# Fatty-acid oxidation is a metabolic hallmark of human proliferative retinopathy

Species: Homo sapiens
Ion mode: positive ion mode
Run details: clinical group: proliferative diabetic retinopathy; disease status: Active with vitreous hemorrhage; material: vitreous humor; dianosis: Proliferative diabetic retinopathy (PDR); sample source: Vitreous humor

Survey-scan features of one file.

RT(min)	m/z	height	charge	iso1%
7.50	576.147	3.7e5	1	24
7.50	644.134	3.5e5	1	22
7.50	641.048	1.5e5	1	22
7.50	712.122	1.4e5	-	-
7.50	162.047	1.3e5	-	-
7.51	440.172	1.3e6	1	14
7.51	508.160	4.2e5	1	17
7.51	647.220	2.8e5	-	-
7.51	715.208	2.7e5	1	26
7.51	655.271	2.4e5	1	28
7.51	579.233	1.7e5	-	-
7.51	786.281	1.5e5	-	-
7.51	445.136	1.4e5	-	-
7.51	238.088	1.2e5	-	-
7.51	96.081	1.2e5	-	-
7.52	286.201	1.7e6	1	15
7.52	309.161	9.4e5	1	10
7.52	448.222	8.7e5	1	14
7.52	516.210	3.0e5	-	-
7.52	723.258	2.5e5	1	29
7.52	125.130	2.3e5	-	-
7.52	652.185	2.0e5	1	18
7.52	584.197	1.9e5	1	21
7.52	228.196	1.8e5	-	-
7.52	513.124	1.6e5	1	19
7.52	794.332	1.5e5	-	-
7.52	587.283	1.4e5	-	-
7.53	174.124	3.4e5	-	-
7.53	79.125	1.9e5	-	-
7.53	456.272	1.9e5	-	-
7.53	317.212	1.1e5	-	-
7.53	141.066	2.3e5	-	-
7.53	184.986	2.0e5	-	-
7.53	129.102	1.4e5	-	-
7.54	182.985	1.6e6	-	-
7.54	102.128	1.2e6	-	-
7.54	141.959	1.0e6	-	-
7.54	151.084	1.7e5	-	-
7.54	188.103	1.7e5	-	-
7.54	581.111	1.6e5	-	-
